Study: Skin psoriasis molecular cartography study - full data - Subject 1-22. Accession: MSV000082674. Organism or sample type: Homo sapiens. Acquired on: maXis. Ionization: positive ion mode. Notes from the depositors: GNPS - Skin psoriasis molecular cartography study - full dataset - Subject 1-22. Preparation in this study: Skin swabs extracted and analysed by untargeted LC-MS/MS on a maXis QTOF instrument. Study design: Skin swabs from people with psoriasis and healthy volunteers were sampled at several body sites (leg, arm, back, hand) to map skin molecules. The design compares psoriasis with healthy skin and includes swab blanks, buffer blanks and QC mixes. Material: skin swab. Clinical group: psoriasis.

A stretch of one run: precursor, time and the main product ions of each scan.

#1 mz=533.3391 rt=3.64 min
1. 89.058: 256
2. 103.036: 186
3. 117.089: 132
4. 118.089: 168
5. 124.084: 207
6. 131.070: 155
7. 133.085: 999
8. 157.088: 139
9. 163.072: 117
10. 167.068: 126
11. 168.109: 105
12. 177.112: 581
13. 209.127: 126
14. 221.138: 550
15. 249.146: 159
16. 283.178: 157
17. 284.173: 117
18. 308.140: 112
19. 320.122: 159
20. 327.127: 132
21. 327.211: 117
22. 391.187: 110
23. 397.247: 110
24. 460.290: 112
25. 492.746: 171
26. 527.284: 128
27. 527.848: 115
28. 533.335: 166

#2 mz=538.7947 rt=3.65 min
1. 89.059: 789
2. 107.076: 238
3. 133.083: 654
4. 177.106: 338
5. 179.069: 188
6. 181.046: 192
7. 191.079: 203
8. 200.059: 363
9. 210.113: 260
10. 222.142: 195
11. 223.063: 146
12. 227.086: 171
13. 233.068: 174
14. 239.142: 171
15. 256.064: 181
16. 267.064: 171
17. 276.151: 188
18. 288.181: 245
19. 304.945: 146
20. 307.079: 245
21. 351.094: 164
22. 437.217: 160
23. 464.244: 238
24. 483.207: 171
25. 524.123: 164
26. 535.786: 295
27. 535.824: 213
28. 538.792: 999

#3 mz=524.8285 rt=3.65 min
1. 89.060: 276
2. 113.052: 98
3. 117.084: 100
4. 133.085: 879
5. 155.106: 197
6. 159.096: 96
7. 163.078: 110
8. 167.106: 98
9. 175.095: 248
10. 176.123: 101
11. 177.113: 681
12. 178.113: 143
13. 181.049: 999
14. 181.081: 126
15. 199.122: 120
16. 213.111: 112
17. 222.143: 147
18. 266.168: 115
19. 268.074: 89
20. 271.073: 157
21. 307.175: 91
22. 319.107: 120
23. 325.093: 100
24. 347.110: 96
25. 353.222: 349
26. 371.248: 129
27. 493.202: 98
28. 524.827: 182

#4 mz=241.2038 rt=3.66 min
1. 95.084: 80
2. 99.008: 106
3. 99.042: 71
4. 123.116: 234
5. 139.111: 70
6. 140.140: 163
7. 170.096: 102
8. 172.135: 20
9. 183.098: 90
10. 203.122: 71
11. 218.044: 154
12. 223.179: 64
13. 238.039: 77
14. 241.202: 999

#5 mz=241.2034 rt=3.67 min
1. 95.081: 10
2. 109.028: 45
3. 111.048: 37
4. 122.114: 17
5. 123.115: 273
6. 140.144: 101
7. 163.004: 47
8. 164.115: 41
9. 165.132: 12
10. 167.102: 59
11. 179.108: 30
12. 183.142: 40
13. 187.070: 46
14. 203.131: 40
15. 221.117: 66
16. 223.109: 68
17. 225.112: 32
18. 235.046: 41
19. 239.252: 31
20. 241.202: 999

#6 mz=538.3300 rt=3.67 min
1. 87.042: 74
2. 89.058: 414
3. 102.067: 154
4. 113.060: 64
5. 124.074: 76
6. 131.073: 58
7. 133.086: 999
8. 134.087: 87
9. 135.090: 76
10. 164.105: 95
11. 175.096: 55
12. 177.111: 690
13. 179.136: 59
14. 190.129: 81
15. 199.124: 53
16. 221.142: 287
17. 226.080: 46
18. 239.153: 146
19. 265.165: 123
20. 266.170: 55
21. 283.171: 87
22. 307.176: 47
23. 309.185: 57
24. 327.200: 57
25. 353.215: 128
26. 486.299: 68
27. 527.299: 50
28. 536.260: 48

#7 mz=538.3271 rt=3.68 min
1. 87.043: 49
2. 89.060: 358
3. 90.062: 48
4. 117.094: 217
5. 131.067: 107
6. 133.086: 999
7. 134.088: 107
8. 162.069: 45
9. 175.096: 181
10. 177.114: 502
11. 178.121: 95
12. 197.074: 52
13. 199.124: 67
14. 201.119: 57
15. 221.138: 294
16. 239.152: 127
17. 243.151: 110
18. 281.172: 50
19. 283.180: 142
20. 287.182: 53
21. 291.039: 56
22. 307.182: 46
23. 309.105: 50
24. 309.187: 54
25. 311.198: 49
26. 327.205: 47
27. 333.180: 59
28. 507.124: 52

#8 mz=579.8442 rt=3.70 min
1. 89.058: 218
2. 117.091: 116
3. 133.086: 817
4. 134.087: 112
5. 177.111: 999
6. 178.116: 57
7. 210.117: 125
8. 221.138: 216
9. 232.123: 104
10. 243.153: 122
11. 265.163: 103
12. 276.157: 102
13. 283.173: 121
14. 287.181: 69
15. 298.171: 99
16. 317.717: 61
17. 327.207: 109
18. 391.200: 76
19. 419.223: 69
20. 560.354: 76
21. 568.851: 179
22. 569.348: 144
23. 571.331: 177
24. 571.836: 221
25. 572.333: 71
26. 577.366: 232
27. 577.861: 92
28. 579.844: 589

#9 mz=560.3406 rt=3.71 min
1. 89.059: 330
2. 101.056: 54
3. 102.063: 65
4. 117.089: 184
5. 131.072: 200
6. 133.086: 974
7. 134.090: 86
8. 135.092: 56
9. 147.105: 63
10. 155.101: 54
11. 175.099: 100
12. 177.112: 999
13. 178.119: 109
14. 221.139: 269
15. 233.168: 69
16. 239.144: 110
17. 243.148: 103
18. 265.167: 209
19. 281.172: 66
20. 283.178: 215
21. 287.682: 95
22. 309.185: 101
23. 327.196: 62
24. 353.214: 69
25. 354.216: 93
26. 367.091: 54
27. 395.229: 122
28. 459.282: 76

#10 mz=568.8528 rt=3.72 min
1. 87.044: 100
2. 89.061: 190
3. 133.087: 999
4. 134.085: 70
5. 135.090: 70
6. 177.111: 509
7. 178.114: 142
8. 214.127: 71
9. 221.044: 81
10. 221.132: 60
11. 235.095: 59
12. 239.144: 217
13. 265.172: 128
14. 268.149: 54
15. 273.122: 51
16. 283.173: 82
17. 295.694: 111
18. 318.710: 77
19. 335.196: 52
20. 345.155: 62
21. 368.035: 74
22. 397.241: 76
23. 441.273: 114
24. 487.311: 58
25. 505.148: 54
26. 549.336: 58
27. 567.307: 160
28. 568.853: 64

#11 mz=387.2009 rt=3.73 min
1. 89.058: 484
2. 99.081: 136
3. 133.086: 612
4. 167.140: 99
5. 169.069: 145
6. 177.115: 399
7. 178.056: 97
8. 201.077: 122
9. 205.161: 41
10. 207.062: 124
11. 214.116: 105
12. 233.083: 62
13. 234.098: 116
14. 243.086: 108
15. 249.146: 72
16. 258.057: 79
17. 263.148: 95
18. 281.108: 70
19. 281.188: 114
20. 283.182: 116
21. 309.205: 87
22. 310.123: 97
23. 351.253: 77
24. 368.107: 66
25. 385.137: 66
26. 385.225: 64
27. 387.202: 999

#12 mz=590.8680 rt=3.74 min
1. 89.059: 352
2. 124.080: 71
3. 133.086: 999
4. 134.092: 63
5. 159.102: 71
6. 162.080: 74
7. 164.109: 113
8. 175.096: 88
9. 177.111: 611
10. 178.081: 77
11. 195.062: 77
12. 220.161: 75
13. 221.136: 326
14. 232.124: 74
15. 239.147: 147
16. 243.147: 59
17. 265.161: 185
18. 267.182: 64
19. 283.180: 103
20. 284.178: 107
21. 295.686: 77
22. 301.087: 60
23. 326.089: 64
24. 371.218: 126
25. 385.186: 61
26. 441.260: 98
27. 497.110: 76
28. 590.876: 62

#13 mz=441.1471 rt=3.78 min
1. 163.075: 95
2. 175.033: 75
3. 177.109: 75
4. 183.114: 113
5. 187.150: 63
6. 195.047: 102
7. 195.125: 86
8. 205.096: 136
9. 211.095: 120
10. 230.151: 115
11. 239.149: 120
12. 261.129: 99
13. 269.110: 151
14. 279.126: 102
15. 303.116: 102
16. 321.096: 77
17. 323.110: 115
18. 332.112: 115
19. 337.064: 115
20. 365.196: 129
21. 407.173: 86
22. 409.171: 99
23. 416.239: 88
24. 421.244: 68
25. 423.228: 106
26. 439.185: 70
27. 439.237: 174
28. 441.148: 999

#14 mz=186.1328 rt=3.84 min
1. 103.054: 151
2. 145.107: 283
3. 146.103: 112
4. 162.009: 195
5. 163.114: 999
6. 172.081: 110
7. 180.909: 75
8. 181.125: 217
9. 181.945: 77
10. 182.125: 99
11. 186.130: 729

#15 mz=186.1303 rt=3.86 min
1. 101.057: 101
2. 127.094: 192
3. 139.072: 113
4. 145.102: 37
5. 163.079: 66
6. 163.115: 999
7. 164.112: 124
8. 181.127: 455
9. 186.130: 595

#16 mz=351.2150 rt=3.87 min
1. 99.043: 75
2. 109.064: 59
3. 145.107: 75
4. 163.077: 77
5. 171.119: 34
6. 180.077: 39
7. 207.095: 41
8. 213.171: 13
9. 251.121: 37
10. 266.176: 43
11. 285.952: 48
12. 291.123: 61
13. 299.178: 79
14. 303.004: 18
15. 308.097: 62
16. 327.101: 60
17. 334.111: 26
18. 335.162: 42
19. 335.229: 52
20. 341.921: 42
21. 349.192: 268
22. 351.213: 999

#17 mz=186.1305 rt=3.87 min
1. 127.095: 133
2. 145.106: 135
3. 163.113: 999
4. 164.115: 67
5. 181.124: 237
6. 186.131: 722

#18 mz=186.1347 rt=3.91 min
1. 79.021: 46
2. 93.037: 64
3. 97.050: 70
4. 99.063: 44
5. 127.096: 54
6. 145.103: 128
7. 161.154: 40
8. 163.116: 999
9. 164.118: 56
10. 165.121: 32
11. 167.104: 46
12. 168.039: 34
13. 169.123: 50
14. 181.124: 409
15. 182.121: 63

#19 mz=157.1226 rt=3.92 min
1. 97.106: 118
2. 111.099: 118
3. 121.103: 88
4. 122.109: 107
5. 141.070: 99
6. 157.124: 999

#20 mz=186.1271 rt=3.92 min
1. 113.096: 52
2. 127.099: 79
3. 163.114: 999
4. 164.116: 143
5. 165.166: 41
6. 181.127: 376
7. 186.130: 382

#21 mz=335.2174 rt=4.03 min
1. 99.062: 19
2. 125.092: 52
3. 127.072: 51
4. 155.111: 57
5. 157.002: 46
6. 161.103: 48
7. 167.066: 45
8. 175.131: 55
9. 207.100: 11
10. 227.142: 84
11. 231.188: 54
12. 251.161: 29
13. 259.139: 44
14. 265.148: 31
15. 267.086: 52
16. 277.175: 277
17. 295.153: 26
18. 296.121: 67
19. 301.156: 36
20. 315.107: 38
21. 317.201: 46
22. 333.178: 42
23. 335.217: 999

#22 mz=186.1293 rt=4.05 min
1. 121.099: 56
2. 123.115: 21
3. 127.097: 75
4. 128.954: 25
5. 145.105: 194
6. 146.110: 30
7. 163.114: 999
8. 164.118: 64
9. 168.119: 28
10. 169.120: 37
11. 181.125: 197
12. 182.123: 32
13. 186.129: 460

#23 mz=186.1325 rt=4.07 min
1. 75.025: 39
2. 93.035: 42
3. 127.094: 35
4. 131.971: 33
5. 134.038: 53
6. 145.104: 195
7. 146.100: 29
8. 147.004: 24
9. 163.115: 889
10. 163.157: 43
11. 164.114: 134
12. 165.109: 34
13. 166.123: 22
14. 177.023: 57
15. 181.125: 390
16. 181.949: 37
17. 182.128: 60
18. 186.131: 999

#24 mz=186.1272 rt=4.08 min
1. 75.024: 32
2. 108.052: 48
3. 109.105: 32
4. 113.073: 51
5. 127.100: 97
6. 142.085: 55
7. 143.084: 40
8. 145.106: 143
9. 147.112: 40
10. 163.115: 999
11. 164.121: 37
12. 165.123: 41
13. 169.021: 33
14. 177.133: 24
15. 181.126: 240
16. 182.126: 32

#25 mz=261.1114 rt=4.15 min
1. 99.049: 999
2. 207.136: 676
3. 228.974: 261
4. 240.083: 738
5. 243.102: 768
6. 245.122: 861

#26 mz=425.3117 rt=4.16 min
1. 117.089: 999
2. 123.079: 122
3. 133.096: 127
4. 157.118: 92
5. 175.132: 333
6. 179.026: 174
7. 191.068: 119
8. 194.147: 104
9. 209.112: 134
10. 211.099: 107
11. 221.133: 134
12. 225.137: 89
13. 233.093: 166
14. 233.171: 152
15. 234.179: 107
16. 251.167: 132
17. 253.159: 99
18. 261.139: 162
19. 279.056: 122
20. 321.219: 137
21. 324.145: 119
22. 325.140: 99
23. 336.155: 189
24. 349.142: 119
25. 356.107: 124
26. 366.013: 107
27. 423.263: 114
28. 425.306: 500

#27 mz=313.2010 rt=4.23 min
1. 109.062: 96
2. 119.086: 89
3. 167.066: 133
4. 167.110: 106
5. 173.129: 106
6. 212.200: 96
7. 217.161: 75
8. 230.099: 71
9. 241.001: 112
10. 244.170: 75
11. 247.097: 129
12. 249.047: 54
13. 266.073: 83
14. 291.081: 66
15. 300.006: 50
16. 300.146: 71
17. 313.197: 999

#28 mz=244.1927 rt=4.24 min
1. 123.078: 84
2. 139.121: 134
3. 163.150: 237
4. 164.046: 31
5. 180.177: 100
6. 181.145: 64
7. 181.178: 215
8. 188.976: 156
9. 191.147: 87
10. 199.166: 154
11. 203.101: 201
12. 217.166: 78
13. 226.178: 999
14. 226.216: 299
15. 227.124: 95
16. 227.164: 89
17. 227.228: 117

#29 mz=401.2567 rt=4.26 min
1. 147.120: 96
2. 162.069: 101
3. 170.092: 117
4. 181.044: 63
5. 185.091: 72
6. 215.066: 109
7. 226.146: 72
8. 227.124: 119
9. 233.116: 42
10. 237.072: 70
11. 237.115: 119
12. 245.074: 91
13. 247.095: 63
14. 261.199: 90
15. 273.191: 127
16. 277.969: 47
17. 282.139: 72
18. 321.134: 88
19. 343.195: 125
20. 354.863: 60
21. 367.203: 57
22. 380.922: 24
23. 383.222: 96
24. 399.208: 55
25. 401.260: 999

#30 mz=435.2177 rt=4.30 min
1. 100.054: 231
2. 103.055: 272
3. 125.048: 264
4. 167.106: 244
5. 183.106: 268
6. 189.041: 325
7. 199.108: 256
8. 209.085: 280
9. 213.131: 402
10. 224.115: 268
11. 235.147: 309
12. 237.127: 382
13. 249.128: 390
14. 275.147: 276
15. 275.163: 252
16. 279.139: 223
17. 303.134: 431
18. 311.168: 349
19. 339.156: 349
20. 340.145: 284
21. 347.214: 231
22. 357.175: 321
23. 397.200: 999
24. 415.209: 572
25. 416.214: 475
26. 417.251: 288
27. 433.255: 341
28. 435.223: 698
